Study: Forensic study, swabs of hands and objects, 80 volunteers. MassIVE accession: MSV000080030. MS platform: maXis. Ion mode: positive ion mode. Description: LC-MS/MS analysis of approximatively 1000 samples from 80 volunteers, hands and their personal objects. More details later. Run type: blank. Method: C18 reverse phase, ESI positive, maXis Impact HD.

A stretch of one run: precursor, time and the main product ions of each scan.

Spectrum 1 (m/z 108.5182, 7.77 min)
# > 33 %
89.5064, 98.5139
# 8–33 %
77.9982, 89.2553, 97.5194, 98.4994
# ≤ 8 %
99.0626

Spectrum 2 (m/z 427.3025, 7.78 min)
# > 33 %
118.9735, 166.0908, 255.0323, 276.9639, 289.0997, 425.2808, 425.2909, 427.2969
# 8–33 %
90.9763, 158.9674, 191.0237, 196.9848, 239.1419, 299.1842, 327.0721, 389.3556, 398.8424, 405.1717, 409.3639

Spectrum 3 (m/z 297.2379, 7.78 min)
# > 33 %
85.1072, 117.0903, 145.0978, 151.1508, 159.0050, 184.8837, 216.1184, 239.2324, 255.2374, 256.9247, 257.2423, 257.2849, 278.1761, 295.6804, 297.2422
# 8–33 %
153.1197, 215.0094, 259.7492, 275.2527

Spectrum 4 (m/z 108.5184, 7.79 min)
# > 33 %
98.5104
# 8–33 %
89.4469, 96.6966, 98.0127, 100.2273, 100.4404
# ≤ 8 %
87.1772

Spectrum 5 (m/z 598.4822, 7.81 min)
# > 33 %
334.2690, 581.4660, 582.4634, 598.4880
# 8–33 %
89.0606, 103.0752, 114.1363, 117.0927, 133.0818, 136.8472, 162.9012, 167.0785, 177.1096, 221.1444, 238.9143, 264.2052, 280.2020, 295.2155, 297.0936, 301.0746, 301.1919, 301.2215, 322.8077, 368.9772, 371.2417, 372.2300, 373.2164, 389.1357, 399.2353, 450.3988, 478.0515, 579.4483, 583.4988, 595.4149, 596.1136, 596.5893

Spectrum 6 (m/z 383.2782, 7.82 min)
# > 33 %
80.9539, 99.0881, 159.1149, 184.8807, 233.1511, 234.0535, 297.0932, 301.2122, 303.2754, 305.2102, 364.2494, 365.2669, 381.2349

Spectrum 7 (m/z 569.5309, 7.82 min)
# > 33 %
299.0701, 317.2575, 527.9803, 569.5263
# 8–33 %
217.1449, 225.2395, 226.9642, 242.8415, 259.9313, 265.7678, 266.7182, 287.1017, 301.2156, 306.1555, 307.9704, 311.8268, 312.7612, 313.2114, 315.0152, 316.7606, 317.2478, 320.0345, 353.2180, 411.9372, 441.0060, 504.6544, 505.3379, 526.3994, 539.4916, 539.9861, 540.5036, 553.4373, 566.8409, 567.3616
# ≤ 8 %
226.9432, 345.1388

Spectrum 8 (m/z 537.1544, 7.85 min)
# > 33 %
266.9935, 285.0064, 299.0612, 355.0698, 371.0985, 373.0872
# 8–33 %
111.1130, 139.9101, 170.1964, 199.0317, 203.0595, 207.0240, 209.0190, 223.0619, 223.0927, 225.0393, 244.9895, 248.9821, 250.9590, 265.0388, 268.9887, 276.9299, 283.0493, 284.0096, 286.0077, 287.0151, 300.0709, 327.2005, 328.9648, 356.0683, 372.0932, 374.0992, 446.1174, 487.0852, 535.3162, 535.3622

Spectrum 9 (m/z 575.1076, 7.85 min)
# > 33 %
575.1089
# 8–33 %
97.9554, 118.9601, 127.0390, 155.9983, 158.0783, 178.8834, 243.1510, 289.8970, 295.8743, 302.8044, 331.9823, 336.8462, 365.1372, 373.1462, 376.7453, 423.9658, 446.8651, 458.7598, 498.9939, 525.2637, 528.1013, 528.9796, 539.9901, 541.0207, 547.7180, 573.4076, 573.4215
# ≤ 8 %
216.0271, 216.9221, 369.2741, 525.1908, 527.6811, 552.7493

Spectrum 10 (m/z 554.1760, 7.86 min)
# > 33 %
223.0638, 225.0460, 285.0046, 299.0600, 355.0697, 371.1001
# 8–33 %
207.0315, 208.0329, 224.0671, 226.0450, 227.0252, 266.0271, 266.9973, 268.0002, 269.9865, 281.0529, 283.0284, 286.0099, 297.0841, 300.0635, 356.0712, 359.0275, 372.0957, 373.1002, 374.0872, 445.1217
# ≤ 8 %
167.0603, 250.9833, 265.0178, 268.9783, 282.0498, 287.0025, 357.0605, 358.0635, 377.0699, 551.4141

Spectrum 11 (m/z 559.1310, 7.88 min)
# > 33 %
559.1239
# 8–33 %
89.0562, 125.0286, 128.9622, 133.0829, 225.0547, 227.0482, 230.0143, 243.0740, 247.1010, 252.8968, 253.1498, 265.0976, 298.8744, 301.0672, 303.0560, 304.0204, 306.9668, 330.2683, 343.0041, 354.0482, 355.0775, 357.0962, 371.0840, 372.0803, 373.0856, 422.8990, 442.8702, 446.1267, 473.1438, 480.7280, 488.8383, 492.0961, 525.1554, 547.5005, 557.3824

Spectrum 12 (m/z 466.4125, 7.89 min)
# > 33 %
133.0906, 177.1174, 203.0740, 381.3283, 449.3747, 450.3832
# 8–33 %
89.0581, 111.1237, 123.9352, 127.1558, 151.0480, 151.9484, 173.0248, 221.0172, 239.1508, 270.8640, 273.9875, 295.0856, 299.1322, 299.1769, 321.8546, 329.2396, 345.1908, 379.2156, 414.0261, 418.9633, 419.1627, 419.3174, 420.8779, 421.3592, 421.8531, 422.3514, 422.8540, 424.3228, 449.4541, 451.3562

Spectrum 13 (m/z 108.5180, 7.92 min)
# > 33 %
87.0157, 95.0130, 96.0097, 98.0107

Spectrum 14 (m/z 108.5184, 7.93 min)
# > 33 %
86.0080, 87.0101, 96.0116, 98.0116
# 8–33 %
77.9963

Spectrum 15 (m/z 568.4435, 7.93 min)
# > 33 %
568.4427
# 8–33 %
133.0851, 161.1197, 178.1347, 216.9165, 216.9809, 226.9552, 227.2338, 228.8879, 255.0128, 286.2838, 308.9060, 321.9400, 327.2117, 329.2068, 341.2500, 367.2566, 372.1030, 423.1931, 434.0331, 442.1757, 445.7779, 446.2607, 454.9279, 493.9407, 499.3454, 513.9498, 523.4215, 525.4421, 525.9115, 527.1841, 528.1202, 533.2997, 552.4510, 565.9893, 566.5617

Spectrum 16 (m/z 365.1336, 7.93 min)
# > 33 %
90.9799, 119.0904, 151.0943, 168.0406, 180.9608, 182.8886, 214.0888, 226.9551, 305.2484, 306.2843, 319.2740, 347.3212, 363.2068, 365.1364
# 8–33 %
158.9670, 212.9066, 262.8398, 321.2911, 361.1866, 363.0970, 363.2750

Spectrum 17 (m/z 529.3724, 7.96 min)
# > 33 %
529.3686
# 8–33 %
134.1029, 187.0574, 219.0589, 251.1576, 308.1342, 313.0705, 344.1902, 364.9932, 382.7577, 394.8651, 472.2312, 480.9976, 490.0206, 501.3639, 514.2289, 526.4082, 527.2661, 527.4304
# ≤ 8 %
337.2625, 338.1502, 343.6519, 524.7676

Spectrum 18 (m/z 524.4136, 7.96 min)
# > 33 %
97.0643, 249.1329, 262.9525, 320.8600, 359.1831, 370.0197, 381.3239, 390.7837, 443.2922, 479.4060, 480.3700, 500.3495, 507.4267, 524.4136
# 8–33 %
181.9193, 190.0189, 200.8674, 239.1505, 240.1507, 284.1853, 287.1082, 365.1375, 396.2571, 398.8175, 400.1048, 427.7319, 436.7622, 445.3748, 475.9189, 476.1358, 476.8387, 479.8038, 485.2184, 522.5977

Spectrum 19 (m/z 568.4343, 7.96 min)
# > 33 %
89.0617, 95.0091, 118.0966, 158.9644, 205.1087, 283.3080, 323.1465, 335.8184, 362.9259, 362.9604, 365.1375, 371.1754, 372.1565, 391.1335, 402.0316, 411.1062, 423.3155, 429.8724, 463.2588, 508.1703, 510.2876, 568.4362
# 8–33 %
226.9670, 227.2576, 228.8637, 239.1198, 314.9233, 321.9291, 332.2868, 504.1452, 533.6667, 563.6410, 565.5256

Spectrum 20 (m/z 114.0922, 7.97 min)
# > 33 %
114.0903
# 8–33 %
99.0069, 102.0041
# ≤ 8 %
100.9668

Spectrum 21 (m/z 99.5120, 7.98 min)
# > 33 %
87.0026, 92.0047, 98.0066, 99.5127
# 8–33 %
97.1407

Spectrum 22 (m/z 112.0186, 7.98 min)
# > 33 %
97.0095, 98.0047, 100.0102, 106.0161, 107.0132, 109.0208
# 8–33 %
95.0595, 101.0867, 108.9943

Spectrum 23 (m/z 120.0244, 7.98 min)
# > 33 %
87.9359, 103.0549, 114.9808, 115.9805

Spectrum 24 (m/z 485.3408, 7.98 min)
# > 33 %
485.3440
# 8–33 %
90.9779, 127.0773, 158.0685, 173.0116, 181.9488, 184.8806, 202.1203, 203.9103, 241.8604, 275.1236, 295.9635, 320.0487, 427.8389, 430.2971, 444.0460, 444.3183, 448.3416, 465.7996, 482.9267
# ≤ 8 %
151.1284, 206.9333, 210.0821, 254.9333, 379.9046, 423.7247, 438.3882, 442.1755, 461.7968, 482.4375, 483.3636, 483.4248

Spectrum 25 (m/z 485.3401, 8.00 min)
# > 33 %
485.3441
# 8–33 %
82.9477, 121.0944, 173.0952, 216.0974, 250.1410, 284.0378, 285.0236, 311.2230, 330.8823, 336.8244, 340.2406, 352.8741, 358.1364, 365.0159, 371.0068, 378.2440, 448.9099, 459.5139, 459.8805, 470.2590, 471.6654, 482.8303, 483.1624, 483.2454, 483.3459
# ≤ 8 %
85.1014, 284.9800

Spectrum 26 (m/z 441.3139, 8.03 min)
# > 33 %
441.3156
# 8–33 %
133.0827, 159.9485, 205.0901, 240.8844, 243.0892, 294.8257, 307.0291, 316.7180, 325.1329, 352.7510, 354.8262, 369.2439, 381.3085, 391.7471, 391.8061, 395.7864, 399.7590, 411.0418, 421.2200, 438.5213, 439.1293
# ≤ 8 %
244.0448, 395.6797

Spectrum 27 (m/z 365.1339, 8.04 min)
# > 33 %
95.0866, 158.9645, 193.0783, 226.9521, 228.7976, 247.0632, 252.8712, 305.1962, 315.0398, 318.0177, 329.1707, 347.1766, 347.3322, 363.1801, 363.3241
# 8–33 %
299.8302

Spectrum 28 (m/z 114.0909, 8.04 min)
# > 33 %
102.0042

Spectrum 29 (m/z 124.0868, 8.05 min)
# > 33 %
124.0855
# 8–33 %
87.3795

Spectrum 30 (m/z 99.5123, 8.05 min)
# > 33 %
88.0087, 97.0055, 99.5105

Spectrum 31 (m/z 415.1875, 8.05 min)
# > 33 %
116.0518, 415.1862
# 8–33 %
172.1117, 174.1351, 184.8806, 246.9352, 257.0834, 313.1163, 315.1668, 350.8047, 368.7818, 372.2025, 378.7198, 392.3060, 413.2725, 413.3011
# ≤ 8 %
117.0555, 356.3293, 413.3503

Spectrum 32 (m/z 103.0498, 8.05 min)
# > 33 %
102.1307, 103.0519, 103.1316

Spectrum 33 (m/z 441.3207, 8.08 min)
# > 33 %
441.3171
# 8–33 %
185.8875, 218.9237, 241.9686, 275.9915, 302.8601, 306.9038, 314.7647, 327.8340, 372.1604, 393.7919, 394.7747, 398.4803, 419.8789, 439.3794
# ≤ 8 %
322.7858

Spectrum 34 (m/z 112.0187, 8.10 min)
# > 33 %
88.0105, 97.0095, 98.0086, 100.9868, 106.0120

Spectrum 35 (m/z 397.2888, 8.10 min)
# > 33 %
397.2906
# 8–33 %
99.1157, 168.0354, 168.1978, 173.1214, 175.0334, 178.9421, 186.9976, 224.9709, 241.9748, 257.1599, 260.2165, 278.7891, 307.1649, 329.2464, 331.1790, 339.1086, 349.8151, 351.8518, 354.3021, 355.8192, 393.1175, 395.2448, 395.2804, 395.3318, 395.3713
# ≤ 8 %
380.3154

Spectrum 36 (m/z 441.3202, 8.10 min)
# > 33 %
159.0021, 202.8727, 240.1414, 280.0884, 285.8230, 289.9142, 329.7985, 332.3086, 346.7804, 348.7897, 357.2493, 377.1702, 387.1181, 396.3759, 397.6672, 399.2156, 409.3267, 420.7550, 434.2234, 439.3626, 439.3918
# 8–33 %
202.0101, 429.0197
# ≤ 8 %
165.2077

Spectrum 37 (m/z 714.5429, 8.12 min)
# > 33 %
108.0891, 109.1021, 133.0848, 226.9488, 288.9499, 291.7070, 611.9357, 711.1514, 714.5385
# 8–33 %
89.0597, 175.1278, 200.9573, 205.1040, 206.1045, 215.0930, 252.8709, 262.1984, 262.8780, 272.9874, 306.8824, 308.9055, 320.8702, 334.9842, 384.1975, 404.9860, 414.7695, 419.2226, 450.8531, 483.3891, 512.8497, 516.1865, 525.8558, 644.8062, 651.0706, 655.5876, 698.4352

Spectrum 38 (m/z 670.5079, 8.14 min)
# > 33 %
117.0941, 166.0748, 332.2141, 405.0662, 670.5027
# 8–33 %
116.0767, 134.0958, 153.9936, 168.0352, 172.8859, 184.8832, 191.0669, 266.8477, 282.2280, 299.0627, 300.0605, 306.9034, 307.9769, 356.0851, 367.0884, 379.7724, 386.2382, 391.1921, 399.2182, 465.2886, 479.3462, 489.9673, 515.3379, 517.0813, 566.0405, 635.0759, 643.0611, 644.5945, 653.4794, 665.4378, 667.9580

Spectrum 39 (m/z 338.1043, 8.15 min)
# > 33 %
97.1073, 151.0940, 158.9618, 275.2156, 292.8864, 308.9056, 321.1553, 338.1045
# 8–33 %
128.9529, 133.0849, 153.1019, 162.9008, 200.8615, 203.0481, 212.2484, 235.0273, 259.9726, 291.1642, 321.2764, 322.9354, 332.4025

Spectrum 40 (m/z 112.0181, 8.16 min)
# > 33 %
89.0035, 95.0866, 97.0068, 98.0086, 100.0104, 101.0119, 110.0178, 112.0159
